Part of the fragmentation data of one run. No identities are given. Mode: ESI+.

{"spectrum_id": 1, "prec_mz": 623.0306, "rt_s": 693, "mzs": [623.0320, 540.0043, 477.9890, 393.9704, 455.9872, 558.0147, 475.9927], "intensities": [100, 78, 47, 41, 30, 28, 26]}

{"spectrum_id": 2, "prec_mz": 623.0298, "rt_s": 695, "mzs": [623.0313, 540.0052, 477.9889, 393.9706, 558.0176], "intensities": [100, 97, 44, 42, 33]}

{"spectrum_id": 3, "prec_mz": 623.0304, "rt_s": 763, "mzs": [623.0335, 540.0049, 477.9880, 393.9689], "intensities": [100, 89, 55, 34]}

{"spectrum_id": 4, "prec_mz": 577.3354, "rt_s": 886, "mzs": [119.0853, 531.2744, 263.1278, 133.0643, 577.3356, 532.2774, 421.3673, 120.0886, 397.1995, 135.0805, 129.0545, 111.0436], "intensities": [100, 28, 17, 15, 10, 10, 10, 9, 7, 5, 5, 4]}

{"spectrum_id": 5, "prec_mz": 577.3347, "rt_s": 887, "mzs": [119.0854, 531.2734, 263.1275, 532.2779, 133.0647, 577.3340, 120.0884, 397.2015, 421.3666, 135.0793, 129.0546, 111.0437], "intensities": [100, 36, 18, 14, 12, 12, 11, 8, 6, 6, 4, 4]}

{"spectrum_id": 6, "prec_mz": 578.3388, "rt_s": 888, "mzs": [119.0854, 531.2737, 133.0642, 532.2790, 263.1279, 576.3320, 120.0891, 576.4020, 421.3681, 397.2016, 135.0799, 129.0535], "intensities": [100, 27, 13, 12, 11, 10, 8, 8, 8, 7, 5, 4]}

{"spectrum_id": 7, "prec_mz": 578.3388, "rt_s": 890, "mzs": [119.0850, 531.2739, 133.0647, 120.0884, 532.2787, 576.4025, 576.3317, 263.1277, 421.3674, 397.2006, 111.0442, 135.0802], "intensities": [100, 27, 14, 11, 10, 10, 9, 8, 8, 7, 5, 5]}

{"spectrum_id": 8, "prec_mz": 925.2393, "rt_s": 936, "mzs": [387.2749, 566.4293, 566.9308, 567.4301, 387.7771, 388.2745, 267.2682, 341.3055, 567.9312, 388.7756, 568.4299, 507.2833, 254.1445, 389.2758], "intensities": [100, 94, 62, 61, 52, 50, 34, 34, 33, 24, 18, 16, 14, 9]}

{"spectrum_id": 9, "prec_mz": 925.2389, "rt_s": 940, "mzs": [387.2755, 566.4296, 566.9310, 567.4290, 388.2737, 387.7771, 267.2679, 341.3054, 567.9298, 388.7742, 568.4287, 507.2844, 254.1439, 389.2749], "intensities": [100, 88, 69, 56, 49, 46, 36, 36, 33, 19, 18, 18, 18, 12]}

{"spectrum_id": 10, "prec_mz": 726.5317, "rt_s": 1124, "mzs": [119.0856, 726.5327, 681.4725, 120.0886, 135.0801, 129.0546, 111.0435, 682.4771, 661.5413, 91.0541], "intensities": [100, 27, 9, 8, 5, 5, 4, 4, 4, 3]}

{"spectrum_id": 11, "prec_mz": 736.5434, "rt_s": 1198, "mzs": [74.0966, 736.5453, 72.0811, 75.1002], "intensities": [100, 22, 6, 5]}

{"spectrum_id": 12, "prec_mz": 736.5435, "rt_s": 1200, "mzs": [74.0967, 736.5456, 72.0811, 75.1003], "intensities": [100, 17, 5, 4]}

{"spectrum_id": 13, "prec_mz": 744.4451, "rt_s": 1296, "mzs": [744.4473, 368.1120, 184.0734, 211.9962, 369.1150, 326.0654, 126.0221, 169.9858, 682.4717, 306.1384, 163.1122, 288.1274, 121.1015, 370.1118], "intensities": [100, 90, 33, 18, 13, 12, 10, 8, 7, 6, 6, 5, 5, 5]}

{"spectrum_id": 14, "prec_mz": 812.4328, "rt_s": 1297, "mzs": [184.0733, 744.4489, 810.6408, 368.1120, 745.4523, 812.4330, 185.0766, 198.0883], "intensities": [100, 21, 15, 10, 8, 8, 6, 5]}

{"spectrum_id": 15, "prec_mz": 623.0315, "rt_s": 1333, "mzs": [623.0325, 540.0057, 477.9882, 393.9711, 475.9917, 455.9875, 558.0172, 415.9734, 413.9760, 331.9522], "intensities": [100, 82, 39, 35, 31, 29, 25, 20, 17, 16]}

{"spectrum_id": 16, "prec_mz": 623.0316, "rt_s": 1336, "mzs": [623.0328, 540.0065, 477.9890, 558.0165, 475.9939, 393.9707, 331.9514, 455.9860, 415.9726, 413.9770], "intensities": [100, 75, 35, 25, 24, 22, 22, 21, 17, 15]}

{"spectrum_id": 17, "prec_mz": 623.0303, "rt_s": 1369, "mzs": [623.0327, 540.0064, 477.9904, 393.9699, 558.0168, 475.9941, 413.9767, 455.9884, 415.9721, 331.9538], "intensities": [100, 86, 38, 36, 30, 29, 20, 18, 17, 16]}

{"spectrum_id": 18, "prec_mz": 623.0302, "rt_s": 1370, "mzs": [540.0059, 623.0327, 477.9901, 475.9944, 558.0160, 393.9704, 455.9856, 413.9764, 331.9536, 289.9424, 351.9590], "intensities": [100, 98, 39, 35, 33, 30, 22, 21, 19, 14, 13]}

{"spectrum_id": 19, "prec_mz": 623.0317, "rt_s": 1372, "mzs": [623.0326, 540.0059, 477.9897, 393.9700, 558.0167, 475.9942, 331.9523, 455.9872, 415.9737, 413.9746, 351.9600, 269.9355], "intensities": [100, 89, 48, 34, 30, 26, 23, 23, 22, 21, 14, 14]}

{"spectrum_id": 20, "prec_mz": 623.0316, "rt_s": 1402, "mzs": [623.0326, 540.0057, 477.9904, 558.0176, 393.9703, 475.9937, 455.9875, 413.9770, 415.9703, 331.9542, 289.9438], "intensities": [100, 79, 41, 32, 30, 27, 26, 25, 19, 19, 14]}

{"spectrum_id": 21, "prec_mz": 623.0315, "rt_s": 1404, "mzs": [540.0056, 623.0327, 477.9885, 558.0170, 475.9932, 393.9704, 455.9868, 415.9710, 413.9763, 331.9547, 541.0084], "intensities": [100, 95, 41, 41, 34, 33, 32, 20, 17, 16, 16]}

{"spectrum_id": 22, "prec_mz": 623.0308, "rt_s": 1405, "mzs": [623.0330, 540.0071, 477.9901, 393.9708, 475.9937, 558.0159, 455.9861, 413.9765, 331.9546, 415.9719, 351.9603, 541.0057, 289.9438, 125.9914], "intensities": [100, 80, 48, 42, 29, 27, 25, 23, 18, 18, 15, 13, 12, 12]}

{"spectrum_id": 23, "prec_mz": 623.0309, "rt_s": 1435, "mzs": [623.0327, 540.0068, 477.9895, 393.9704, 475.9942, 331.9538, 455.9880, 558.0184, 415.9738, 413.9784, 289.9429, 351.9608, 541.0111], "intensities": [100, 94, 55, 37, 31, 26, 25, 25, 22, 21, 16, 15, 14]}

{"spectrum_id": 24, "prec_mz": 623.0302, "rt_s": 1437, "mzs": [623.0327, 540.0059, 477.9897, 475.9933, 558.0165, 393.9705, 455.9888, 331.9537, 413.9753, 415.9720], "intensities": [100, 79, 39, 32, 31, 29, 23, 23, 18, 15]}

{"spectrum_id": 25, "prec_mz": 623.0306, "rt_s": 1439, "mzs": [623.0331, 540.0073, 475.9944, 477.9900, 393.9701, 558.0178, 331.9541, 455.9883, 413.9749, 415.9721], "intensities": [100, 77, 35, 30, 27, 26, 22, 20, 18, 17]}

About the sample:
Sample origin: Spongia (sponge)
Extract: dichloromethane-methanol (1:1)
Material: frozen sponge tissue
Setting: Solomon Islands
Method: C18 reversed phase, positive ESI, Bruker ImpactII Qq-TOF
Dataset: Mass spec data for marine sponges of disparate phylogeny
